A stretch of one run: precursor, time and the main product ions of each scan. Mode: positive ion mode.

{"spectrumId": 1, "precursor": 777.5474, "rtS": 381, "Mz": [184.0724, 478.3202, 478.3372, 502.3268, 502.3525, 503.3310, 575.5106, 649.4359, 664.2784, 777.5457], "RelativeIntensity": [5, 4, 7, 16, 3, 4, 6, 4, 3, 100]}

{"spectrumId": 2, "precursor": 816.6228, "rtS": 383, "Mz": [184.0734, 675.5320, 758.5694, 808.5837], "RelativeIntensity": [23, 3, 100, 3]}

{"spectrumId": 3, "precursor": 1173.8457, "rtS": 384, "Mz": [184.0729, 758.5521, 758.5825, 780.5461, 784.5845, 804.5577, 806.5707, 808.5846, 809.5745, 1173.8494], "RelativeIntensity": [19, 29, 22, 34, 45, 21, 44, 24, 17, 100]}

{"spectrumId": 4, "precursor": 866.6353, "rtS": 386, "Mz": [184.0745, 808.5869, 866.6398], "RelativeIntensity": [13, 100, 13]}

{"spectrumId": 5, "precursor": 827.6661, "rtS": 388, "Mz": [184.0737, 552.3416, 602.5258, 768.5459, 769.5898, 809.5820, 809.6649, 809.6819, 809.7037, 827.6633], "RelativeIntensity": [32, 1, 2, 1, 2, 3, 2, 2, 1, 100]}

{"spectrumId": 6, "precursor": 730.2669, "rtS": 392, "Mz": [184.0736], "RelativeIntensity": [100]}

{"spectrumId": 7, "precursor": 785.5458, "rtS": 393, "Mz": [125.0000, 184.0737, 185.0769, 783.0822], "RelativeIntensity": [5, 100, 25, 5]}

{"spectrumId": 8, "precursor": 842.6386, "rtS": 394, "Mz": [184.0731, 784.5884, 842.6375], "RelativeIntensity": [12, 100, 26]}

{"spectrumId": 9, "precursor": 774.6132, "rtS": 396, "Mz": [184.0733, 185.0760, 186.0777, 385.2746, 390.2768, 508.2834, 633.5266], "RelativeIntensity": [100, 27, 11, 94, 53, 6, 28]}

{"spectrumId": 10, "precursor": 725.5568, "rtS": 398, "Mz": [267.2910, 279.2682, 280.2726, 361.2752, 362.2775, 364.2603, 365.2653, 485.2890, 584.5128, 707.5198], "RelativeIntensity": [7, 7, 6, 89, 100, 71, 53, 11, 54, 7]}

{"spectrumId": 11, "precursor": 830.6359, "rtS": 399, "Mz": [184.0728, 625.5336, 647.5068, 742.5818, 743.5718, 771.4860, 771.5169, 772.5909, 830.6428], "RelativeIntensity": [18, 2, 23, 8, 25, 15, 4, 100, 7]}

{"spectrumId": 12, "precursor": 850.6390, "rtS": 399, "Mz": [184.0734, 762.5877, 791.5044, 792.5949, 850.6371], "RelativeIntensity": [16, 4, 4, 100, 44]}

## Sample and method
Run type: pooled QC
Method: QTOF positive mode
Project: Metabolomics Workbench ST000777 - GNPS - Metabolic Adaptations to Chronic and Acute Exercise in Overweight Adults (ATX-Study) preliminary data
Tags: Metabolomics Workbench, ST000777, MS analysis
